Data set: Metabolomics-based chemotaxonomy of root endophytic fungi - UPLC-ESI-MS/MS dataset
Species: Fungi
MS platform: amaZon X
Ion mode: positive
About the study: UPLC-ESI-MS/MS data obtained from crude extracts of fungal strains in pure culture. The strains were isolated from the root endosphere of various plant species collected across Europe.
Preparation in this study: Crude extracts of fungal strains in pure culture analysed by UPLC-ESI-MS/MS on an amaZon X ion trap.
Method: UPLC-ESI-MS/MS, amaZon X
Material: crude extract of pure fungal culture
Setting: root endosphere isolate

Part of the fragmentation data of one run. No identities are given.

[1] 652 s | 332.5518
|m/z|Relative|
|---:|---:|
|221.022|31|
|233.028|38|
|240.264|999|
|241.266|237|
|313.228|106|

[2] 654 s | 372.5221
|m/z|Relative|
|---:|---:|
|283.257|999|
|284.211|151|
|300.287|49|
|310.278|108|
|311.241|34|
|335.283|56|
|336.184|45|
|350.147|42|
|353.244|399|
|354.240|183|
|355.236|45|
|356.188|50|

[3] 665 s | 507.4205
|m/z|Relative|
|---:|---:|
|155.094|117|
|171.043|51|
|192.880|48|
|194.019|34|
|199.088|107|
|215.036|40|
|227.120|44|
|229.139|47|
|243.099|227|
|259.035|60|
|287.108|62|
|299.110|586|
|300.158|110|
|301.219|52|
|349.146|593|
|350.120|115|
|351.142|130|
|381.154|999|
|382.117|104|
|383.186|34|
|421.194|500|
|422.243|177|

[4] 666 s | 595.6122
|m/z|Relative|
|---:|---:|
|199.139|97|
|229.043|91|
|243.039|180|
|257.031|116|
|271.082|148|
|287.083|144|
|331.097|347|
|347.125|242|
|349.129|107|
|375.261|134|
|427.156|84|
|469.227|999|
|509.208|816|
|510.213|267|
|511.120|120|
|551.132|84|
|560.995|107|
|575.902|90|
|576.297|108|
|577.181|331|
|578.252|148|
|579.533|155|

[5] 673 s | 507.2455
|m/z|Relative|
|---:|---:|
|154.998|105|
|195.063|101|
|243.072|136|
|287.090|129|
|299.144|447|
|300.153|116|
|329.127|117|
|349.151|551|
|351.150|118|
|375.199|407|
|377.192|85|
|381.125|999|
|382.122|126|
|383.080|96|
|391.268|95|
|421.206|155|
|422.161|166|
|462.302|79|
|463.053|80|
|486.741|121|
|489.227|84|
|491.232|210|

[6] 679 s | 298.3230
|m/z|Relative|
|---:|---:|
|142.135|544|
|158.183|96|
|169.084|150|
|173.043|130|
|183.122|171|
|198.803|94|
|201.022|90|
|211.960|181|
|225.991|115|
|227.160|168|
|241.112|172|
|245.283|122|
|261.269|117|
|269.210|178|
|271.084|106|
|275.924|244|
|278.179|229|
|279.174|999|
|280.093|272|
|280.937|190|
|281.183|176|
|282.178|117|

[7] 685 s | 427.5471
|m/z|Relative|
|---:|---:|
|145.096|86|
|147.084|132|
|175.134|86|
|183.078|77|
|185.056|109|
|239.163|84|
|243.102|89|
|285.129|371|
|301.075|76|
|303.162|244|
|304.132|82|
|307.212|108|
|321.199|114|
|325.162|90|
|339.202|145|
|357.193|84|
|363.275|119|
|365.161|158|
|381.264|96|
|391.266|130|
|409.289|999|
|410.268|235|

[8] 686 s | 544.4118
|m/z|Relative|
|---:|---:|
|175.039|110|
|267.122|102|
|365.332|121|
|375.185|110|
|377.283|999|
|378.288|285|
|382.295|166|
|393.265|485|
|394.288|151|
|403.155|147|
|411.214|290|
|412.273|238|
|460.652|108|
|481.169|101|
|483.058|170|
|498.103|121|
|499.177|208|
|512.338|105|
|522.321|124|
|525.071|202|
|526.317|387|
|527.251|172|

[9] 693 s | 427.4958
|m/z|Relative|
|---:|---:|
|147.124|91|
|163.127|90|
|211.119|83|
|225.145|91|
|229.143|116|
|243.203|95|
|249.163|83|
|267.118|122|
|283.106|146|
|285.185|254|
|297.139|112|
|303.140|257|
|325.192|81|
|339.199|189|
|365.186|101|
|366.127|216|
|381.275|131|
|391.258|202|
|407.395|89|
|408.290|241|
|409.278|999|
|410.240|278|

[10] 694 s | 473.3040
|m/z|Relative|
|---:|---:|
|316.177|93|
|362.238|96|
|389.225|103|
|392.246|106|
|401.144|118|
|407.290|89|
|409.322|106|
|411.122|99|
|411.365|168|
|425.343|113|
|427.237|214|
|428.055|92|
|437.255|277|
|439.292|167|
|440.367|102|
|453.316|441|
|453.997|125|
|454.289|634|
|455.327|999|
|456.248|368|
|457.266|157|
|464.313|94|

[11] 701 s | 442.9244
|m/z|Relative|
|---:|---:|
|135.046|114|
|153.075|320|
|205.165|254|
|221.073|147|
|249.217|257|
|277.119|105|
|299.144|189|
|301.132|85|
|315.152|96|
|317.152|157|
|372.321|478|
|379.305|88|
|395.279|96|
|397.282|119|
|405.239|241|
|406.265|91|
|407.249|360|
|408.274|103|
|423.228|999|
|424.285|489|
|425.280|800|
|426.337|209|

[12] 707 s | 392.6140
|m/z|Relative|
|---:|---:|
|120.052|213|
|131.032|192|
|133.114|241|
|144.066|213|
|145.097|323|
|146.085|180|
|157.048|203|
|159.103|662|
|161.116|202|
|172.126|999|
|173.094|341|
|174.098|759|
|188.067|253|
|201.074|398|
|215.178|249|
|226.148|186|
|252.102|371|
|266.137|305|
|267.158|297|
|268.150|422|
|364.287|220|
|377.368|201|

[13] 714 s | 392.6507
|m/z|Relative|
|---:|---:|
|131.039|376|
|145.054|413|
|146.058|342|
|157.030|416|
|159.096|511|
|161.116|324|
|172.066|999|
|173.192|321|
|174.118|940|
|226.092|438|
|237.081|455|
|251.144|300|
|252.138|332|
|265.096|292|
|266.203|359|
|267.102|893|
|303.183|311|
|323.158|310|
|363.190|387|
|364.343|322|
|373.253|506|
|375.230|794|

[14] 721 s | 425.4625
|m/z|Relative|
|---:|---:|
|213.173|120|
|228.045|124|
|229.174|106|
|281.078|270|
|283.100|186|
|285.097|112|
|297.108|204|
|301.102|118|
|311.139|113|
|325.239|156|
|327.208|124|
|365.170|482|
|366.234|131|
|379.230|324|
|383.062|119|
|385.181|135|
|389.303|288|
|403.739|137|
|406.320|391|
|407.308|999|
|408.254|256|
|409.301|192|

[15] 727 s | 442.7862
|m/z|Relative|
|---:|---:|
|153.074|57|
|205.078|56|
|215.107|33|
|219.067|33|
|241.070|36|
|259.077|49|
|299.097|143|
|309.232|36|
|311.353|57|
|327.175|32|
|347.230|32|
|379.239|38|
|395.243|71|
|396.206|38|
|405.254|195|
|406.222|54|
|407.170|43|
|423.224|999|
|424.237|306|
|425.296|151|
|426.277|32|

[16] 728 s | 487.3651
|m/z|Relative|
|---:|---:|
|219.108|128|
|255.046|59|
|303.144|54|
|377.030|69|
|407.357|58|
|423.242|198|
|424.249|118|
|425.316|215|
|427.283|65|
|430.380|54|
|432.401|71|
|438.213|55|
|440.434|61|
|441.238|999|
|442.216|259|
|443.241|158|
|451.053|52|
|456.463|69|
|468.178|163|
|469.264|516|
|470.228|153|
|471.361|58|

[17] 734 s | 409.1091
|m/z|Relative|
|---:|---:|
|171.058|286|
|173.073|265|
|183.133|89|
|187.074|91|
|199.095|109|
|211.077|105|
|213.096|140|
|225.073|122|
|237.133|89|
|249.108|159|
|265.112|676|
|266.159|141|
|267.121|670|
|268.130|115|
|307.156|153|
|321.108|251|
|363.239|108|
|373.217|157|
|379.264|96|
|389.281|137|
|391.244|999|
|392.260|245|

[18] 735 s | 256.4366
|m/z|Relative|
|---:|---:|
|102.080|999|
|115.848|243|
|116.098|804|
|121.144|160|
|132.023|209|
|144.166|96|
|145.116|191|
|156.115|97|
|158.110|481|
|172.115|143|
|173.163|163|
|186.128|443|
|195.147|78|
|196.022|240|
|199.212|246|
|200.185|320|
|201.084|86|
|210.866|106|
|228.239|111|
|235.173|97|
|237.051|487|
|238.909|195|

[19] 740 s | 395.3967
|m/z|Relative|
|---:|---:|
|199.170|67|
|213.089|65|
|227.132|91|
|237.085|58|
|239.114|66|
|241.099|126|
|251.110|266|
|253.087|80|
|269.200|354|
|270.163|84|
|271.203|172|
|293.201|360|
|294.239|97|
|297.167|75|
|307.202|123|
|311.170|999|
|312.154|165|
|325.188|276|
|335.239|87|
|376.321|91|
|377.262|899|
|378.266|220|

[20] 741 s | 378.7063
|m/z|Relative|
|---:|---:|
|145.117|203|
|157.098|295|
|159.115|467|
|171.053|350|
|185.142|155|
|187.181|157|
|197.148|149|
|199.085|315|
|201.221|174|
|213.077|134|
|239.092|119|
|253.158|999|
|254.195|140|
|255.195|173|
|267.210|144|
|271.107|106|
|281.139|138|
|283.262|148|
|293.192|146|
|295.201|759|
|296.270|108|
|309.201|700|

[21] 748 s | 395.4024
|m/z|Relative|
|---:|---:|
|209.209|73|
|223.076|78|
|238.871|72|
|251.126|267|
|253.065|191|
|269.114|85|
|293.171|310|
|299.179|159|
|302.086|115|
|311.165|508|
|325.152|173|
|332.189|81|
|348.309|82|
|352.140|69|
|353.134|146|
|370.770|92|
|375.897|94|
|376.267|305|
|377.293|999|
|378.328|116|
|385.178|73|
|385.836|164|

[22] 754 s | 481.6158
|m/z|Relative|
|---:|---:|
|355.178|999|
|356.177|191|
|453.322|608|
|463.226|36|

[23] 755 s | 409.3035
|m/z|Relative|
|---:|---:|
|171.110|162|
|173.102|281|
|187.111|189|
|199.108|274|
|211.096|451|
|225.033|178|
|263.116|166|
|265.125|328|
|267.136|196|
|269.148|984|
|270.107|203|
|281.080|207|
|283.095|759|
|285.105|175|
|295.131|454|
|297.104|166|
|307.171|183|
|363.244|158|
|365.262|290|
|389.309|464|
|391.292|999|
|392.243|252|

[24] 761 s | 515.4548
|m/z|Relative|
|---:|---:|
|313.331|34|
|350.251|999|
|350.716|321|
|351.247|90|
|395.302|201|
|435.268|63|

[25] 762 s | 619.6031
|m/z|Relative|
|---:|---:|
|409.253|138|
|449.177|34|
|453.768|40|
|485.160|130|
|505.254|44|
|594.516|35|
|601.210|999|
|602.194|371|
|603.272|114|
|603.806|40|
|609.406|43|

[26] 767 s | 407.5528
|m/z|Relative|
|---:|---:|
|173.122|147|
|199.074|88|
|213.055|120|
|225.069|151|
|237.106|134|
|238.133|95|
|247.079|125|
|263.104|999|
|264.108|435|
|265.092|900|
|266.125|89|
|277.069|83|
|281.162|107|
|282.048|88|
|283.104|173|
|291.123|83|
|305.129|91|
|319.134|146|
|337.155|89|
|389.243|382|
|390.167|102|
|391.299|509|

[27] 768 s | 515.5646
|m/z|Relative|
|---:|---:|
|258.252|102|
|350.212|999|
|350.729|266|
|395.199|276|
|413.339|157|
|415.165|217|
|416.190|97|
|427.265|106|
|428.047|115|
|433.260|97|
|435.304|470|
|439.234|154|
|440.292|129|
|457.371|139|
|459.042|108|
|469.355|102|
|470.227|127|
|482.289|122|
|496.337|149|
|497.212|305|
|498.261|321|
|499.342|123|

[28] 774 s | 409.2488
|m/z|Relative|
|---:|---:|
|143.089|186|
|169.079|170|
|171.083|247|
|173.012|174|
|201.082|219|
|213.052|177|
|225.071|154|
|227.094|218|
|229.119|999|
|230.119|206|
|231.111|175|
|267.171|382|
|283.168|275|
|285.191|215|
|321.186|215|
|333.179|170|
|335.210|176|
|339.172|412|
|351.184|168|
|381.328|179|
|391.271|912|
|392.208|243|

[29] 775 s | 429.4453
|m/z|Relative|
|---:|---:|
|241.083|35|
|257.209|66|
|269.122|57|
|281.224|38|
|283.110|44|
|285.073|39|
|286.144|31|
|287.145|51|
|301.218|38|
|309.128|45|
|313.166|47|
|315.237|91|
|365.301|86|
|366.230|42|
|375.273|56|
|383.284|400|
|384.314|80|
|393.265|431|
|394.332|122|
|410.250|52|
|411.250|999|
|412.275|270|

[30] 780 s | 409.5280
|m/z|Relative|
|---:|---:|
|173.099|187|
|227.152|203|
|229.163|392|
|243.127|530|
|249.135|253|
|257.146|369|
|265.168|247|
|266.129|180|
|267.143|740|
|281.154|362|
|283.143|605|
|284.161|968|
|285.174|999|
|295.173|197|
|323.189|209|
|337.205|206|
|351.206|265|
|363.222|236|
|365.238|265|
|389.238|557|
|390.270|326|
|391.260|791|

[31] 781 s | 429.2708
|m/z|Relative|
|---:|---:|
|269.196|52|
|283.128|83|
|285.157|234|
|287.127|56|
|301.217|52|
|302.117|37|
|303.134|47|
|315.190|49|
|339.150|45|
|365.336|35|
|381.329|54|
|382.140|35|
|383.305|107|
|391.267|97|
|392.209|45|
|393.274|247|
|394.331|64|
|409.272|999|
|410.271|336|
|411.296|497|
|412.242|58|
|427.333|49|

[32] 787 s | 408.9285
|m/z|Relative|
|---:|---:|
|171.048|100|
|223.077|171|
|225.051|162|
|227.113|141|
|229.113|105|
|237.136|117|
|239.079|134|
|249.108|137|
|265.170|203|
|266.101|86|
|267.140|329|
|283.120|261|
|284.131|393|
|285.155|355|
|295.153|104|
|307.173|197|
|321.190|258|
|335.180|98|
|365.195|231|
|389.275|367|
|391.237|999|
|392.328|157|

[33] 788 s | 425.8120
|m/z|Relative|
|---:|---:|
|189.055|89|
|217.098|110|
|219.156|63|
|244.117|160|
|255.102|103|
|265.130|110|
|281.098|106|
|283.100|360|
|284.102|79|
|299.093|88|
|300.217|90|
|301.109|68|
|337.137|77|
|365.184|75|
|379.236|152|
|381.288|71|
|389.212|146|
|391.319|58|
|406.179|71|
|407.243|722|
|408.273|999|
|409.275|345|

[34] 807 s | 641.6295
|m/z|Relative|
|---:|---:|
|226.116|225|
|232.078|411|
|232.991|287|
|261.062|246|
|288.116|259|
|293.147|327|
|298.024|529|
|377.313|233|
|397.209|226|
|505.143|387|
|514.742|510|
|528.232|257|
|555.375|363|
|570.270|311|
|580.194|252|
|588.340|223|
|596.445|297|
|605.330|295|
|623.071|533|
|630.776|999|
|631.266|770|
|631.729|577|

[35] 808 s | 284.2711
|m/z|Relative|
|---:|---:|
|102.082|61|
|116.072|96|
|121.095|34|
|135.082|41|
|139.119|36|
|142.999|55|
|149.166|75|
|157.040|42|
|163.120|58|
|178.041|40|
|185.085|33|
|191.152|41|
|195.053|42|
|199.150|34|
|227.126|45|
|228.161|46|
|239.093|31|
|247.175|414|
|248.198|30|
|265.231|999|
|266.173|101|

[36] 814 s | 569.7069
|m/z|Relative|
|---:|---:|
|221.060|91|
|271.209|229|
|287.070|321|
|313.066|82|
|371.292|89|
|387.732|196|
|388.232|943|
|388.705|999|
|389.232|497|
|389.726|118|
|390.180|93|
|413.295|86|
|443.374|88|
|537.192|95|
|547.296|83|
|550.273|127|
|550.504|106|
|550.960|139|
|551.395|611|
|552.325|247|
|552.540|103|
|553.328|164|

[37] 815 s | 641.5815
|m/z|Relative|
|---:|---:|
|297.278|237|
|298.320|194|
|307.111|239|
|341.199|148|
|386.324|148|
|479.317|999|
|480.365|319|
|505.219|146|
|543.193|141|
|597.247|159|
|603.350|245|
|605.353|199|
|608.178|157|
|610.200|163|
|613.148|155|
|621.304|295|
|621.482|226|
|622.409|636|
|623.417|417|
|630.814|220|
|637.418|144|
|639.347|459|

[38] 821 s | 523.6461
|m/z|Relative|
|---:|---:|
|197.056|70|
|266.191|104|
|267.244|78|
|268.291|102|
|295.139|69|
|365.215|255|
|366.295|68|
|381.265|85|
|397.304|80|
|403.169|129|
|423.234|131|
|463.292|999|
|464.283|326|
|475.273|142|
|477.310|54|
|478.319|78|
|493.120|53|
|504.397|170|
|505.103|106|
|506.421|157|
|507.405|96|
|521.483|61|

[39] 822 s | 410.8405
|m/z|Relative|
|---:|---:|
|189.170|177|
|227.142|453|
|241.097|190|
|243.079|183|
|265.146|272|
|267.130|683|
|269.101|561|
|283.110|194|
|284.136|698|
|285.139|713|
|287.154|402|
|307.187|347|
|325.175|335|
|335.212|188|
|339.149|203|
|353.275|964|
|373.231|212|
|381.222|179|
|383.274|182|
|391.254|999|
|392.214|335|
|393.234|746|

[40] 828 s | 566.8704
|m/z|Relative|
|---:|---:|
|249.159|32|
|341.292|557|
|342.273|116|
|386.246|54|
|386.762|31|
|387.227|999|
|387.706|571|
|388.191|511|
|388.694|160|
|389.141|56|
|415.148|68|
|489.248|48|
|491.199|39|
|507.267|73|

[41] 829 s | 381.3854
|m/z|Relative|
|---:|---:|
|142.121|398|
|160.990|305|
|167.113|169|
|172.959|366|
|185.022|391|
|185.991|272|
|195.084|269|
|201.084|352|
|215.022|203|
|239.142|533|
|256.772|999|
|266.022|328|
|271.334|586|
|287.147|520|
|295.172|175|
|297.147|239|
|325.209|275|
|339.147|660|
|349.022|286|
|359.262|182|
|360.060|294|
|370.835|162|

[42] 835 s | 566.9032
|m/z|Relative|
|---:|---:|
|221.072|51|
|312.198|60|
|313.185|68|
|327.135|136|
|341.276|301|
|342.375|56|
|356.907|45|
|357.186|50|
|386.168|49|
|387.211|366|
|387.717|203|
|388.227|217|
|388.738|89|
|435.326|47|
|463.263|42|
|507.279|79|
|511.371|211|
|547.446|66|
|549.242|40|
|550.842|55|
|551.282|999|
|551.428|182|

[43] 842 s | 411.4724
|m/z|Relative|
|---:|---:|
|161.112|151|
|173.092|145|
|175.125|143|
|187.163|128|
|205.048|141|
|217.147|123|
|231.086|175|
|251.124|185|
|267.162|170|
|269.164|445|
|271.148|207|
|284.206|115|
|285.144|944|
|286.158|234|
|287.132|999|
|288.147|145|
|309.185|127|
|341.213|525|
|353.273|177|
|354.272|121|
|393.275|472|
|394.243|144|

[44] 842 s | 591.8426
|m/z|Relative|
|---:|---:|
|278.869|37|
|335.202|57|
|340.263|39|
|411.271|86|
|412.308|37|
|461.295|93|
|463.347|58|
|479.202|50|
|493.272|37|
|520.292|47|
|535.305|36|
|540.624|35|
|545.277|71|
|545.452|35|
|552.132|184|
|556.407|151|
|572.515|69|
|572.963|34|
|574.425|999|
|574.618|145|
|575.082|37|
|575.346|45|

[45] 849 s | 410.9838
|m/z|Relative|
|---:|---:|
|133.088|77|
|189.055|124|
|203.134|60|
|215.078|42|
|217.126|69|
|229.113|64|
|255.097|42|
|257.126|82|
|267.158|74|
|269.159|106|
|282.117|41|
|283.119|226|
|284.192|80|
|285.139|999|
|286.142|215|
|287.139|60|
|297.088|55|
|321.188|48|
|325.135|54|
|339.181|315|
|340.171|47|
|391.247|144|

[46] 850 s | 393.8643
|m/z|Relative|
|---:|---:|
|173.219|102|
|197.136|95|
|209.171|109|
|249.150|83|
|251.096|310|
|253.161|999|
|254.200|102|
|265.221|95|
|267.106|136|
|268.139|514|
|269.154|328|
|291.242|100|
|293.233|163|
|311.192|83|
|323.153|116|
|324.267|83|
|335.196|179|
|335.930|104|
|343.289|79|
|375.262|583|
|376.257|266|
|377.337|215|

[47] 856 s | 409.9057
|m/z|Relative|
|---:|---:|
|133.081|88|
|189.038|155|
|217.146|94|
|229.102|95|
|257.140|114|
|265.100|85|
|267.146|86|
|269.186|124|
|283.152|276|
|284.098|112|
|285.102|999|
|286.153|121|
|287.114|145|
|321.117|91|
|339.178|183|
|340.139|100|
|341.105|83|
|353.253|185|
|381.242|90|
|391.241|431|
|392.235|200|
|393.256|364|

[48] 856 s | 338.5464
|m/z|Relative|
|---:|---:|
|106.057|39|
|134.128|999|
|135.090|147|
|148.155|32|
|170.963|32|
|223.209|32|
|225.951|53|
|240.147|44|
|252.164|49|
|253.084|38|
|256.253|86|
|265.099|34|
|266.168|289|
|267.147|692|
|268.152|164|
|282.172|102|
|321.336|43|

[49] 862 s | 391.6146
|m/z|Relative|
|---:|---:|
|113.078|33|
|148.966|999|
|149.986|104|
|166.998|186|
|259.822|32|
|260.928|62|
|268.082|31|
|279.035|328|

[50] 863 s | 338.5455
|m/z|Relative|
|---:|---:|
|120.061|117|
|134.052|999|
|156.004|98|
|157.023|73|
|171.027|80|
|184.980|65|
|210.160|97|
|211.803|63|
|213.191|67|
|233.260|90|
|238.994|63|
|252.215|80|
|256.203|155|
|266.185|227|
|266.844|87|
|267.148|427|
|268.059|74|
|281.099|120|
|282.137|205|
|301.334|136|
|303.239|269|
|321.151|63|

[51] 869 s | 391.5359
|m/z|Relative|
|---:|---:|
|113.078|96|
|148.971|709|
|149.990|58|
|167.010|170|
|211.129|71|
|227.141|55|
|237.133|47|
|249.077|45|
|251.172|54|
|253.120|93|
|260.157|47|
|263.146|73|
|265.096|77|
|267.085|143|
|268.133|999|
|269.170|217|
|279.072|392|
|289.180|64|
|295.151|52|
|321.208|63|
|333.220|64|
|335.179|84|

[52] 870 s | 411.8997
|m/z|Relative|
|---:|---:|
|173.030|64|
|189.149|49|
|229.135|33|
|267.134|75|
|268.113|92|
|269.138|145|
|283.287|46|
|309.108|47|
|323.142|35|
|335.334|64|
|375.271|51|
|393.280|999|
|394.266|273|
|395.287|36|

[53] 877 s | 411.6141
|m/z|Relative|
|---:|---:|
|135.138|34|
|189.117|34|
|211.133|49|
|249.137|36|
|251.119|41|
|267.176|143|
|268.127|109|
|269.190|250|
|270.280|52|
|283.201|109|
|285.105|45|
|286.133|35|
|287.183|84|
|291.201|45|
|301.057|94|
|309.251|39|
|335.234|83|
|375.288|47|
|383.228|37|
|392.273|55|
|393.253|999|
|394.282|363|

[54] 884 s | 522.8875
|m/z|Relative|
|---:|---:|
|268.311|69|
|269.209|71|
|270.281|786|
|271.278|93|
|283.303|36|
|297.095|32|
|298.349|999|
|465.268|53|
|506.242|80|

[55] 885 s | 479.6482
|m/z|Relative|
|---:|---:|
|197.073|999|
|198.082|141|
|204.147|47|
|213.041|59|
|221.928|79|
|239.051|66|
|267.928|79|
|293.146|53|
|321.053|72|
|322.865|51|
|325.210|56|
|332.272|55|
|335.053|93|
|349.141|86|
|350.180|134|
|421.343|65|
|429.334|63|
|434.250|60|
|456.337|54|
|456.912|61|
|461.363|70|
|463.272|47|

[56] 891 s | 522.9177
|m/z|Relative|
|---:|---:|
|267.165|37|
|270.304|929|
|271.295|128|
|283.266|37|
|296.179|65|
|298.337|999|
|299.300|247|
|300.369|36|
|339.053|46|
|352.274|51|
|367.176|50|
|388.206|53|
|453.988|43|
|461.254|38|
|463.240|52|
|477.270|35|
|488.255|38|
|502.403|51|
|503.432|83|
|504.196|36|
|505.291|178|
|506.393|45|

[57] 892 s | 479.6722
|m/z|Relative|
|---:|---:|
|197.062|999|
|197.985|102|
|220.866|76|
|239.195|59|
|255.212|56|
|341.334|89|
|355.191|77|
|367.116|68|
|378.272|59|
|380.022|71|
|391.314|90|
|405.330|60|
|407.303|63|
|422.147|78|
|425.054|92|
|429.334|101|
|435.332|101|
|449.522|94|
|461.261|265|
|462.345|118|
|463.308|200|
|478.023|81|

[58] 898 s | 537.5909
|m/z|Relative|
|---:|---:|
|197.094|202|
|213.014|108|
|255.115|999|
|256.130|119|
|491.394|174|
|492.340|73|

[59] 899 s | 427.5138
|m/z|Relative|
|---:|---:|
|157.047|215|
|158.993|190|
|171.064|259|
|189.209|225|
|213.157|187|
|231.052|170|
|255.161|481|
|271.027|283|
|285.097|182|
|367.286|353|
|369.211|206|
|383.334|239|
|391.213|215|
|393.212|376|
|407.338|202|
|408.271|547|
|408.867|169|
|409.336|999|
|410.187|194|
|411.409|684|
|418.678|159|
|425.368|461|

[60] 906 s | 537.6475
|m/z|Relative|
|---:|---:|
|197.059|140|
|213.039|99|
|255.088|999|
|256.084|166|
|392.241|39|
|491.318|40|
|513.709|34|
|519.453|36|
